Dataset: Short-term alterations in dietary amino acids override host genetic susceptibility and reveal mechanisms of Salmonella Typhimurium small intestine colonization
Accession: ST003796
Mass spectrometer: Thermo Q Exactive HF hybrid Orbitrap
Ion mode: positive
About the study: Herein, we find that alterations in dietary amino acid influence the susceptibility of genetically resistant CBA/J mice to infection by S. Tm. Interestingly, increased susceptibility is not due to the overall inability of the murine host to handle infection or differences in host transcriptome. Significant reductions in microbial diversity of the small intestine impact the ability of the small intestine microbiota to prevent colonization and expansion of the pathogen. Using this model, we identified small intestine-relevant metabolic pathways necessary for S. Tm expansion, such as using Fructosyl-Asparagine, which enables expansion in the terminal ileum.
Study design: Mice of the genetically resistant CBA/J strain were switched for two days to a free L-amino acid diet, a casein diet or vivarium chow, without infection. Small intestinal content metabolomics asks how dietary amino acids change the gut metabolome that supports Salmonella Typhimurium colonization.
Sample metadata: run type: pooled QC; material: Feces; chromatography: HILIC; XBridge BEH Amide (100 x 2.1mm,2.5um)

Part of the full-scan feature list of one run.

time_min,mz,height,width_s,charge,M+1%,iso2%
11.10,412.2302,6.0e5,6,-,-,-
11.10,524.2563,5.4e5,15,-,-,-
11.12,152.1107,5.4e5,6,2,17,-
11.12,310.6940,5.0e5,5,-,-,-
11.13,74.0964,2.7e6,3,-,-,-
11.13,452.2237,6.8e5,8,1,21,-
11.14,310.1922,1.7e6,5,1,5,-
11.14,727.2875,1.3e6,5,2,70,-
11.14,473.2237,6.1e5,19,-,-,-
11.15,341.1931,6.7e5,4,1,17,12
11.15,162.0761,5.3e5,13,-,-,-
11.15,472.2220,3.3e6,20,-,-,-
11.15,167.0129,6.7e5,3,-,-,-
11.15,493.2003,5.5e5,11,1,21,5
11.16,125.9862,3.0e6,1,-,-,-
11.16,84.9601,1.7e6,1,-,-,-
11.18,74.0964,2.6e6,2,-,-,-
11.19,74.0964,2.8e6,2,-,-,-
11.19,129.1386,7.1e5,9,-,-,-
11.20,143.9969,2.9e6,2,-,-,-
11.21,582.8276,4.8e5,7,2,67,-
11.22,185.0234,1.5e6,2,-,-,-
11.22,171.0077,6.9e5,7,-,-,-
11.23,143.9969,3.8e6,2,1,3,-
11.23,273.9546,7.8e5,5,-,-,-
11.23,129.9792,6.9e5,3,-,-,-
11.23,344.8753,1.1e6,6,-,-,-
11.23,90.5262,1.0e6,5,-,-,-
11.23,596.1707,4.7e5,5,2,50,-
11.23,185.0235,1.5e6,4,1,6,-
11.23,81.5211,7.3e5,3,-,-,-
11.23,97.9915,6.2e5,6,-,-,-
11.24,232.9282,7.0e5,6,1,4,-
11.24,474.8333,6.8e5,6,1,13,-
11.24,129.9811,1.2e6,7,1,3,-
11.24,385.9018,1.0e6,6,-,-,-
11.25,296.9706,7.3e5,6,1,8,-
11.26,827.3456,4.8e5,5,2,70,-
11.26,129.9813,9.1e5,2,-,-,-
11.27,74.0964,2.7e6,1,-,-,-
11.28,243.6555,7.2e5,6,2,25,-
11.30,74.0964,2.8e6,2,-,-,-
11.30,90.5262,4.6e5,1,-,-,-
11.37,74.0964,2.8e6,1,-,-,-
11.37,509.1655,5.9e5,16,-,-,-
11.37,332.2291,5.7e5,7,-,-,-
11.38,146.1653,2.4e6,4,-,-,-
11.39,74.0964,2.7e6,2,-,-,-
11.39,493.2005,2.5e6,6,1,20,4
11.40,74.0964,2.8e6,3,-,-,-
11.44,777.8113,4.5e5,5,2,77,-
11.45,74.0964,2.7e6,2,-,-,-
11.45,426.2584,6.2e5,6,2,43,-
11.46,125.9862,3.0e6,3,-,-,-
11.46,846.3083,7.1e5,9,-,-,-
11.46,840.3353,4.4e5,5,2,63,-
11.47,125.9863,2.7e6,2,-,-,-
11.47,84.9602,1.2e6,8,-,-,-
11.51,74.0964,2.6e6,1,-,-,-
11.52,125.9863,2.2e6,1,-,-,-
11.52,74.0964,2.5e6,3,-,-,-
11.52,447.2562,5.6e5,8,1,20,-
11.53,74.0964,2.5e6,2,-,-,-
11.53,125.9863,2.1e6,1,-,-,-
11.54,167.0129,9.3e5,2,-,-,-
11.55,419.2612,1.1e6,6,1,18,2
11.56,118.0862,8.0e5,4,-,-,-
11.57,741.8011,6.9e5,5,2,66,-
11.58,577.6167,6.8e5,7,3,88,-
11.58,443.7282,5.5e5,5,2,39,-
11.58,74.0964,2.7e6,2,-,-,-
11.60,162.0762,4.9e5,40,-,-,-
11.61,84.9602,6.8e5,17,-,-,-
11.61,912.3621,5.1e5,5,2,78,-
11.62,118.0862,8.0e5,5,-,-,-
11.63,146.1653,1.1e6,2,-,-,-
11.69,125.9863,1.2e6,2,-,-,-
11.69,666.2451,8.2e5,5,1,27,7
11.69,74.0964,2.7e6,2,-,-,-
11.71,309.1656,1.4e6,20,-,-,-
11.72,146.1653,1.2e6,2,-,-,-
11.72,308.2180,1.4e6,15,1,14,-
11.73,74.0964,2.7e6,2,-,-,-
11.73,118.0862,8.4e5,2,-,-,-
11.73,337.1717,2.2e6,40,1,13,-
11.73,318.1296,1.6e6,50,1,14,-
11.73,309.1656,1.4e6,18,1,13,-
11.73,446.2246,1.3e6,7,1,18,-
11.73,851.2637,1.2e6,7,1,32,10
11.74,74.0964,2.7e6,2,-,-,-
11.76,125.9863,1.1e6,3,-,-,-
11.76,146.1653,1.1e6,8,-,-,-
11.77,118.0862,8.3e5,8,-,-,-
11.82,74.0964,2.5e6,1,-,-,-
11.83,125.9863,9.0e5,3,-,-,-
11.85,515.7551,5.0e5,5,2,53,-
11.87,74.0964,2.5e6,4,-,-,-
11.89,74.0964,2.4e6,3,-,-,-
11.89,125.9863,8.3e5,3,-,-,-
11.91,118.0862,8.0e5,3,-,-,-
11.91,146.1652,7.3e5,1,-,-,-
11.94,118.0862,7.9e5,1,-,-,-
11.95,125.9863,7.7e5,4,-,-,-
11.97,74.0964,2.6e6,1,-,-,-
11.98,162.0762,4.9e5,2,-,-,-
11.99,74.0965,2.4e6,1,-,-,-
12.00,146.1653,6.1e5,1,-,-,-
12.00,125.9863,6.8e5,1,-,-,-
12.01,74.0964,2.5e6,2,-,-,-
12.02,125.9863,7.1e5,2,-,-,-
12.04,74.0964,2.4e6,1,-,-,-
12.05,74.0964,2.4e6,1,-,-,-
12.06,118.0862,7.7e5,2,-,-,-
12.07,125.9863,6.5e5,2,-,-,-
12.07,162.0762,5.0e5,8,-,-,-
12.09,118.0862,8.3e5,2,-,-,-
12.09,125.9863,6.6e5,2,-,-,-
12.13,74.0964,2.6e6,2,-,-,-
12.13,146.1653,5.9e5,7,-,-,-
12.15,74.0964,2.5e6,1,-,-,-
12.16,633.2713,2.3e6,6,1,26,7
12.17,162.0762,5.0e5,8,-,-,-
12.18,118.0862,8.4e5,8,-,-,-
12.18,125.9863,5.8e5,1,-,-,-
12.19,74.0964,2.5e6,1,-,-,-
12.19,125.9863,5.9e5,2,-,-,-
12.22,74.0964,2.5e6,2,-,-,-
12.24,74.0964,2.3e6,2,-,-,-
12.25,74.0964,2.4e6,2,-,-,-
12.26,74.0964,2.4e6,2,-,-,-
12.28,74.0964,2.2e6,1,-,-,-
12.30,118.0862,8.0e5,5,-,-,-
12.31,74.0964,2.4e6,1,-,-,-
12.32,125.9863,5.2e5,2,-,-,-
12.32,162.0762,4.7e5,2,-,-,-
12.36,118.0862,8.4e5,2,-,-,-
12.37,146.1652,4.5e5,19,-,-,-
12.38,74.0964,2.5e6,5,-,-,-
12.38,125.9862,5.5e5,4,-,-,-
12.38,162.0761,5.1e5,3,-,-,-
12.41,162.0761,5.1e5,2,-,-,-
12.41,918.3291,7.8e5,6,2,77,-
12.43,74.0964,2.5e6,4,-,-,-
12.48,74.0964,2.4e6,2,-,-,-
12.48,118.0862,8.3e5,2,-,-,-
12.49,162.0761,4.9e5,4,-,-,-
12.50,74.0964,2.4e6,1,-,-,-
12.55,74.0964,2.4e6,2,-,-,-
12.56,74.0964,2.4e6,3,-,-,-
12.57,118.0861,8.8e5,2,-,-,-
12.57,162.0761,5.1e5,3,-,-,-
12.57,125.9862,5.1e5,7,-,-,-
12.58,74.0964,2.6e6,7,-,-,-
12.59,118.0861,9.3e5,2,-,-,-
12.60,162.0761,5.4e5,4,-,-,-
12.60,125.9862,4.7e5,3,-,-,-
12.61,999.3556,3.4e6,6,2,83,-
12.61,309.1655,1.3e6,10,-,-,-
12.63,118.0861,9.0e5,1,-,-,-
12.64,118.0861,9.0e5,2,-,-,-
12.67,125.9862,5.0e5,3,-,-,-
12.68,74.0964,2.4e6,1,-,-,-
12.68,162.0761,5.2e5,3,-,-,-
12.71,162.0762,5.2e5,4,-,-,-
12.74,74.0964,2.5e6,2,-,-,-
12.74,125.9863,4.6e5,2,-,-,-
12.76,125.9862,4.4e5,5,-,-,-
12.77,74.0964,2.3e6,2,-,-,-
12.78,74.0964,2.5e6,2,-,-,-
12.78,118.0862,9.3e5,6,-,-,-
12.82,74.0964,2.4e6,3,-,-,-
12.86,74.0964,2.4e6,2,-,-,-
12.88,118.0862,8.9e5,4,-,-,-
12.90,74.0964,2.3e6,1,-,-,-
12.91,74.0964,2.3e6,2,-,-,-
12.96,74.0964,2.5e6,5,-,-,-
12.97,118.0862,9.3e5,3,-,-,-
12.99,118.0862,8.8e5,2,-,-,-
13.01,74.0964,2.3e6,1,-,-,-
13.02,162.0761,5.4e5,18,-,-,-
13.02,74.0964,2.5e6,2,-,-,-
13.03,74.0964,2.2e6,1,-,-,-
13.03,118.0862,9.0e5,2,-,-,-
13.04,74.0964,2.4e6,1,-,-,-
13.04,74.0964,2.3e6,1,-,-,-
13.05,118.0862,8.8e5,2,-,-,-
13.06,74.0964,2.4e6,1,-,-,-
13.06,74.0964,2.3e6,2,-,-,-
13.06,118.0862,8.9e5,2,-,-,-
13.08,74.0964,2.3e6,1,-,-,-
13.09,118.0862,8.7e5,3,-,-,-
13.09,162.0761,5.3e5,5,-,-,-
13.10,74.0964,2.3e6,2,-,-,-
13.11,118.0862,8.4e5,2,-,-,-
13.14,74.0964,2.4e6,3,-,-,-
13.18,118.0862,9.0e5,2,-,-,-
13.20,118.0862,9.0e5,1,-,-,-
13.21,74.0964,2.3e6,1,-,-,-
13.21,118.0862,8.8e5,3,-,-,-
13.23,74.0964,2.3e6,2,-,-,-
13.24,74.0964,2.3e6,2,-,-,-
13.27,118.0862,8.7e5,2,-,-,-
13.27,74.0964,2.2e6,1,-,-,-
13.30,74.0964,2.3e6,3,-,-,-
13.30,118.0861,9.0e5,4,-,-,-
13.31,118.0862,9.0e5,2,-,-,-
13.32,74.0964,2.3e6,1,-,-,-
13.34,74.0964,2.4e6,2,-,-,-
13.34,162.0761,5.6e5,6,-,-,-
13.35,118.0862,9.3e5,3,-,-,-
13.38,74.0964,2.4e6,1,-,-,-
13.38,118.0861,9.1e5,1,-,-,-
13.42,118.0862,8.8e5,2,-,-,-
13.45,74.0964,2.3e6,1,-,-,-
13.46,74.0964,2.2e6,1,-,-,-
13.47,118.0861,9.1e5,2,-,-,-
13.47,162.0761,5.8e5,6,-,-,-
13.51,74.0964,2.3e6,3,-,-,-
13.52,74.0964,2.2e6,2,-,-,-
13.54,118.0861,8.0e5,1,-,-,-
13.55,74.0964,2.2e6,2,-,-,-
13.59,162.0761,5.7e5,5,-,-,-
13.59,74.0964,2.2e6,1,-,-,-
13.60,74.0964,2.3e6,2,-,-,-
13.60,118.0862,9.3e5,1,-,-,-
13.62,74.0964,2.2e6,1,-,-,-
13.64,74.0964,2.2e6,3,-,-,-
13.66,118.0862,9.2e5,3,-,-,-
13.69,74.0964,2.3e6,2,-,-,-
13.70,162.0761,5.6e5,6,-,-,-
13.73,118.0861,9.3e5,3,-,-,-
13.73,162.0761,5.5e5,2,-,-,-
13.73,74.0964,2.2e6,3,-,-,-
13.75,74.0964,2.2e6,2,-,-,-
13.76,74.0964,2.1e6,1,-,-,-
13.77,162.0761,5.6e5,5,-,-,-
13.78,74.0963,2.3e6,1,-,-,-
13.81,74.0964,2.3e6,3,-,-,-
13.82,118.0861,9.3e5,2,-,-,-
13.82,74.0964,2.2e6,1,-,-,-
13.83,74.0964,2.2e6,1,-,-,-
13.86,162.0761,5.6e5,2,-,-,-
13.86,118.0861,9.2e5,3,-,-,-
13.88,162.0761,5.3e5,2,-,-,-
13.92,162.0761,5.4e5,2,-,-,-
13.93,118.0862,8.9e5,2,-,-,-
13.94,74.0964,2.2e6,4,-,-,-
13.94,118.0861,9.2e5,1,-,-,-
13.94,162.0761,5.6e5,1,-,-,-
13.96,74.0964,2.1e6,1,-,-,-
13.97,162.0761,5.5e5,2,-,-,-
13.98,118.0862,9.4e5,2,-,-,-
13.98,74.0964,2.2e6,1,-,-,-
13.98,162.0762,5.7e5,2,-,-,-
13.99,74.0964,2.2e6,1,-,-,-
14.02,162.0762,5.5e5,1,-,-,-
14.05,118.0861,9.1e5,5,-,-,-
14.06,74.0964,2.2e6,2,-,-,-
14.06,162.0761,5.5e5,7,-,-,-
14.09,74.0964,2.2e6,1,-,-,-
14.15,162.0761,5.4e5,2,-,-,-
14.16,74.0964,2.1e6,2,-,-,-
14.17,74.0964,2.1e6,1,-,-,-
14.19,74.0964,2.2e6,3,-,-,-
14.21,162.0761,5.4e5,3,-,-,-
14.22,162.0761,5.4e5,1,-,-,-
14.24,74.0964,2.2e6,1,-,-,-
14.25,162.0761,5.6e5,2,-,-,-
14.25,74.0964,2.3e6,3,-,-,-
14.25,118.0861,9.3e5,1,-,-,-
14.27,74.0964,2.2e6,2,-,-,-
14.29,74.0964,2.2e6,2,-,-,-
14.30,74.0964,2.2e6,1,-,-,-
14.31,74.0964,2.1e6,1,-,-,-
14.32,74.0964,2.1e6,1,-,-,-
14.33,74.0964,2.1e6,2,-,-,-
14.36,74.0964,2.2e6,2,-,-,-
14.37,162.0761,5.5e5,5,-,-,-
14.40,74.0964,2.2e6,2,-,-,-
14.41,118.0862,9.1e5,4,-,-,-
14.41,162.0761,5.6e5,2,-,-,-
14.41,74.0964,2.3e6,1,-,-,-
14.43,162.0761,5.5e5,1,-,-,-
14.44,74.0964,2.2e6,2,-,-,-
14.46,74.0964,2.1e6,1,-,-,-
14.48,74.0964,2.2e6,3,-,-,-
14.52,74.0964,2.2e6,1,-,-,-
14.53,74.0964,2.2e6,1,-,-,-
14.53,162.0762,5.5e5,9,-,-,-
14.55,74.0964,2.2e6,1,-,-,-
14.55,118.0862,9.2e5,2,-,-,-
14.56,118.0862,8.5e5,2,-,-,-
14.62,74.0964,2.2e6,2,-,-,-
14.64,74.0964,2.3e6,3,-,-,-
14.65,162.0762,5.6e5,6,-,-,-
14.66,118.0862,9.1e5,7,-,-,-
14.69,74.0964,2.3e6,2,-,-,-
14.70,162.0762,5.5e5,12,-,-,-
14.72,74.0964,2.2e6,1,-,-,-
14.73,74.0964,2.2e6,1,-,-,-
14.73,118.0862,9.0e5,6,-,-,-
14.74,74.0964,2.2e6,2,-,-,-
14.77,74.0964,2.1e6,2,-,-,-
14.81,74.0964,2.2e6,3,-,-,-
14.83,118.0862,8.8e5,2,-,-,-
14.84,74.0964,2.2e6,1,-,-,-
14.86,74.0964,2.1e6,2,-,-,-
14.88,74.0964,2.2e6,3,-,-,-
14.88,118.0863,8.9e5,1,-,-,-
14.92,162.0762,5.3e5,4,-,-,-
14.93,74.0964,2.3e6,2,-,-,-
14.93,118.0862,9.2e5,1,-,-,-
14.95,162.0761,5.4e5,4,-,-,-
14.95,74.0964,2.0e6,1,-,-,-
14.96,74.0964,2.1e6,1,-,-,-
14.97,74.0964,2.1e6,1,-,-,-
14.99,118.0862,8.9e5,4,-,-,-
15.01,74.0964,2.1e6,3,-,-,-
15.02,74.0964,2.1e6,2,-,-,-
15.06,74.0964,2.1e6,2,-,-,-
15.07,74.0964,2.1e6,1,-,-,-
15.08,74.0964,2.2e6,2,-,-,-
15.08,162.0761,5.3e5,6,-,-,-
15.09,74.0964,2.2e6,2,-,-,-
15.13,118.0862,8.9e5,2,-,-,-
15.14,74.0964,2.2e6,1,-,-,-
15.14,162.0762,5.5e5,3,-,-,-
15.15,118.0862,9.3e5,3,-,-,-
15.16,74.0964,2.1e6,1,-,-,-
15.16,74.0964,2.1e6,1,-,-,-
15.18,74.0964,2.2e6,2,-,-,-
15.20,118.0863,8.2e5,1,-,-,-
15.20,74.0964,2.1e6,2,-,-,-
15.25,74.0964,2.2e6,2,-,-,-
15.27,118.0862,9.4e5,4,-,-,-
15.27,74.0964,2.2e6,2,-,-,-
15.28,162.0762,5.3e5,9,-,-,-
15.30,74.0964,2.2e6,2,-,-,-
15.34,74.0964,2.2e6,3,-,-,-
15.35,162.0762,5.3e5,3,-,-,-
15.37,162.0761,5.4e5,4,-,-,-
15.37,74.0964,2.2e6,2,-,-,-
15.37,118.0862,8.9e5,2,-,-,-
15.38,74.0964,2.3e6,6,-,-,-
15.42,118.0862,9.1e5,1,-,-,-
15.44,118.0862,8.9e5,1,-,-,-
15.46,74.0964,2.0e6,2,-,-,-
15.48,74.0964,2.1e6,2,-,-,-
15.48,118.0862,8.7e5,3,-,-,-
15.49,162.0761,5.2e5,4,-,-,-
15.50,74.0964,2.1e6,1,-,-,-
15.50,118.0862,8.8e5,2,-,-,-
15.51,74.0964,2.2e6,2,-,-,-
15.51,162.0761,5.3e5,3,-,-,-
15.53,74.0964,2.1e6,1,-,-,-
15.55,74.0964,2.1e6,1,-,-,-
15.57,74.0964,2.1e6,1,-,-,-
15.58,74.0964,2.1e6,1,-,-,-
15.59,74.0964,2.2e6,1,-,-,-
15.59,118.0861,9.1e5,2,-,-,-
15.60,162.0761,5.3e5,4,-,-,-
15.60,74.0964,2.1e6,1,-,-,-
15.61,74.0964,2.1e6,1,-,-,-
15.61,74.0964,2.1e6,1,-,-,-
15.62,118.0862,8.6e5,2,-,-,-
15.63,74.0964,2.1e6,1,-,-,-
15.64,74.0964,2.2e6,2,-,-,-
15.66,118.0862,8.8e5,1,-,-,-
15.68,74.0964,2.2e6,3,-,-,-
15.73,118.0862,9.3e5,6,-,-,-
15.75,162.0762,5.3e5,14,-,-,-
15.76,74.0964,2.2e6,4,-,-,-
15.79,118.0863,8.6e5,2,-,-,-
15.81,74.0964,2.1e6,3,-,-,-
15.83,118.0862,8.6e5,2,-,-,-
15.86,74.0964,2.1e6,1,-,-,-
15.89,74.0964,2.1e6,2,-,-,-
15.93,118.0862,9.6e5,2,-,-,-
15.93,162.0762,5.4e5,9,-,-,-
15.95,74.0964,2.1e6,1,-,-,-
15.96,118.0862,8.9e5,2,-,-,-
15.97,74.0964,2.2e6,2,-,-,-
16.01,74.0964,2.2e6,3,-,-,-
16.02,118.0862,8.4e5,2,-,-,-
16.04,118.0862,8.7e5,2,-,-,-
16.06,74.0964,2.2e6,3,-,-,-
16.06,118.0862,8.9e5,3,-,-,-
16.10,74.0964,2.2e6,5,-,-,-
16.10,162.0762,5.3e5,8,-,-,-
16.14,118.0862,8.9e5,4,-,-,-
16.15,118.0862,8.7e5,2,-,-,-
16.19,162.0762,5.2e5,4,-,-,-
16.19,74.0964,2.1e6,2,-,-,-
16.20,74.0964,2.1e6,3,-,-,-
16.22,74.0964,2.1e6,1,-,-,-
16.23,162.0762,5.3e5,8,-,-,-
16.25,74.0964,2.2e6,2,-,-,-
16.28,74.0964,2.2e6,2,-,-,-
16.30,74.0964,2.2e6,2,-,-,-
16.33,74.0964,2.2e6,1,-,-,-
